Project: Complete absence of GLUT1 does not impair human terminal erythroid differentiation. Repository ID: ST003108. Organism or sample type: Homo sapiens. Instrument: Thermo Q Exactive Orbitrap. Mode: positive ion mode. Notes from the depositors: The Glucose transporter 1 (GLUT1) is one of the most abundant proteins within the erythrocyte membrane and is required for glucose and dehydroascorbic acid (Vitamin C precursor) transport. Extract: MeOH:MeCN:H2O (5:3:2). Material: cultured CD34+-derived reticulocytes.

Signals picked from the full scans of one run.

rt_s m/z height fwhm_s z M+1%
161 371.101 2.5e6 2 1 31
161 559.131 9.8e5 2 1 49
161 582.206 7.5e5 2 1 49
161 223.063 4.9e5 2 1 4
161 537.149 4.7e5 2 1 45
161 394.352 4.6e5 3 1 22
161 575.104 3.3e5 2 1 51
161 355.069 2.7e5 2 1 24
172 110.020 3.4e5 22 - -
172 85.040 2.8e5 4 - -
172 81.045 2.6e5 2 - -
186 536.165 3.0e6 7 1 50
187 628.194 1.1e6 2 1 56
187 782.566 7.2e5 6 1 45
187 369.351 7.1e5 5 1 31
187 808.581 2.8e5 6 1 50
187 740.521 2.8e5 13 1 48
187 503.370 2.5e5 3 1 32
190 381.297 4.9e5 3 1 22
216 413.266 8.8e5 3 1 27
216 391.284 7.6e5 3 1 26
216 149.023 3.5e5 3 1 8
216 436.342 3.4e5 3 1 29
221 367.335 9.7e5 4 1 30
221 385.346 3.6e5 5 1 30
223 934.639 2.9e5 3 1 63
224 247.166 3.2e6 2 1 12
224 124.087 1.7e6 3 1 6
224 939.594 5.3e5 3 1 64
224 102.128 4.9e5 3 1 7
224 74.097 3.2e5 35 1 4
224 121.966 3.0e5 3 - -
224 113.071 2.6e5 35 - -
224 144.982 6.1e6 2 1 4
224 226.951 1.8e6 2 1 4
224 90.977 1.3e6 2 - -
224 158.964 8.3e5 2 - -
224 216.922 6.0e5 2 1 2
224 100.113 5.8e5 2 - -
224 165.113 4.2e5 2 1 8
224 241.203 4.1e5 1 - -
224 80.949 3.9e5 13 - -
224 69.046 3.7e5 3 - -
224 103.956 3.2e5 2 - -
224 955.568 2.6e5 3 1 59
225 230.140 1.1e6 2 1 13
225 140.068 5.6e5 2 - -
225 370.246 4.2e5 2 - -
226 94.046 3.5e6 3 - -
226 151.035 6.7e5 3 1 13
226 289.889 5.8e5 5 - -
226 82.538 5.6e5 5 - -
226 95.044 4.9e5 3 - -
226 226.012 4.4e5 3 - -
226 128.963 4.2e5 5 - -
226 291.890 3.7e5 2 - -
226 94.546 3.5e5 4 - -
226 332.916 3.3e5 2 - -
226 132.035 3.1e5 3 - -
226 293.885 3.1e5 2 - -
226 132.041 2.8e5 2 - -
226 334.911 2.8e5 2 - -
226 184.985 6.1e6 4 1 6
226 131.533 2.8e6 3 - -
226 111.519 2.1e6 5 - -
226 109.522 1.7e6 5 - -
226 73.533 1.1e6 5 - -
226 140.996 1.1e6 4 1 5
226 132.531 1.1e6 3 - -
226 330.915 4.6e5 5 - -
226 142.984 3.7e5 4 - -
226 70.992 3.7e5 4 - -
226 188.978 3.0e5 5 - -
226 185.983 2.7e5 4 - -
226 111.020 5.1e7 5 - -
226 139.988 2.6e7 4 1 4
226 112.018 2.0e7 5 - -
226 90.507 1.6e7 5 - -
226 91.505 6.3e6 6 - -
226 207.017 4.6e6 3 1 7
226 111.522 4.5e6 4 - -
226 165.991 4.0e6 4 1 4
226 102.034 3.5e6 4 - -
226 156.991 3.2e6 7 1 5
226 113.017 3.0e6 5 - -
226 181.014 2.7e6 3 1 8
226 205.017 2.6e6 6 1 8
226 98.962 1.9e6 5 - -
226 112.520 1.6e6 4 - -
226 223.988 1.5e6 9 - -
226 143.981 1.4e6 4 - -
226 91.009 1.1e6 6 - -
226 69.994 9.7e5 6 - -
226 125.986 9.5e5 6 - -
226 123.040 8.1e5 3 1 12
226 167.013 7.9e5 3 - -
226 114.017 7.5e5 5 - -
226 125.972 7.0e5 3 - -
226 100.957 6.5e5 5 - -
226 178.991 5.7e5 22 - -
226 112.518 5.6e5 5 - -
226 140.985 4.5e5 4 - -
226 92.007 4.4e5 4 - -
226 181.988 4.2e5 2 - -
226 153.993 4.2e5 4 - -
226 100.014 3.6e5 6 - -
226 145.980 3.1e5 4 - -
226 122.547 3.0e5 2 - -
226 102.536 2.9e5 4 - -
226 93.504 2.7e5 4 - -
226 127.968 2.6e5 4 - -
226 211.010 2.6e5 3 - -
227 99.513 5.8e6 6 - -
227 81.521 2.5e6 7 - -
227 100.510 2.0e6 6 - -
227 143.959 1.8e6 5 1 3
227 124.965 1.1e6 4 - -
227 130.522 1.0e6 7 - -
227 92.504 9.3e5 5 - -
227 91.006 6.5e5 7 - -
227 79.000 5.1e5 6 - -
227 126.960 4.4e5 4 - -
227 83.997 3.4e5 4 - -
227 92.005 3.0e5 4 - -
227 149.988 2.0e6 7 1 4
227 126.968 1.1e6 5 - -
227 174.957 1.1e6 6 - -
227 108.023 7.8e5 9 - -
227 195.993 6.6e5 18 - -
227 182.962 6.5e5 24 - -
227 138.980 5.1e5 4 - -
227 176.953 4.4e5 5 - -
227 380.255 4.3e5 7 1 24
227 101.509 3.0e5 7 - -
227 161.995 2.9e5 8 - -
227 407.755 2.5e5 4 1 24
227 140.951 1.8e6 19 - -
227 108.962 5.5e5 19 - -
227 124.956 4.7e5 8 - -
228 163.990 4.3e6 8 1 5
228 115.964 3.6e6 4 1 2
228 122.964 1.7e6 8 1 3
228 116.524 2.8e5 4 - -
228 79.997 2.5e5 4 - -
228 133.930 5.0e5 6 - -
228 297.146 4.3e5 3 2 29
228 496.339 1.6e6 3 1 26
228 296.146 9.3e5 3 2 30
228 200.995 5.0e5 14 - -
229 83.061 1.6e6 13 - -
229 150.996 2.7e5 18 - -
230 201.975 4.7e5 3 - -
231 199.975 5.7e5 5 - -
231 213.983 4.7e5 9 - -
231 282.910 1.8e6 7 1 13
231 165.983 5.3e5 19 - -
232 241.883 1.7e6 8 - -
234 277.860 9.3e5 11 - -
234 82.997 8.9e5 10 - -
234 69.994 3.7e5 2 - -
235 172.956 4.6e6 15 - -
235 131.930 3.0e6 16 - -
235 174.953 1.4e6 15 - -
235 137.987 1.4e6 16 - -
235 133.927 1.0e6 15 - -
235 196.017 4.5e5 11 - -
235 170.961 3.1e5 13 - -
235 279.857 2.9e5 11 - -
235 320.884 2.7e5 13 - -
235 122.964 1.1e6 3 - -
235 318.886 8.6e5 11 - -
236 69.995 3.7e5 3 - -
236 99.011 2.7e5 13 - -
236 110.020 1.1e8 11 1 0
236 182.985 2.3e7 10 1 5
236 110.522 8.2e6 13 - -
236 109.023 6.9e6 12 - -
236 180.990 1.5e6 10 - -
236 285.893 1.1e6 8 - -
236 111.985 3.8e5 16 - -
236 117.028 3.5e5 2 - -
236 287.889 7.6e6 9 1 7
236 138.995 5.1e6 13 1 6
236 328.915 2.8e6 8 1 10
236 128.951 1.3e6 38 1 4
236 90.006 1.1e6 12 - -
236 67.997 5.0e5 12 - -
236 359.818 4.0e5 9 - -
236 169.977 4.0e5 18 - -
236 259.894 3.4e5 11 - -
236 326.920 3.3e5 9 - -
236 137.000 2.9e5 13 - -
236 183.985 2.7e5 11 - -
237 318.792 5.7e5 10 1 10
237 90.009 6.6e6 12 - -
237 246.862 2.6e6 9 - -
237 72.938 1.7e6 11 1 3
237 96.962 7.0e5 12 - -
237 112.967 6.2e5 12 - -
237 109.524 5.5e5 8 - -
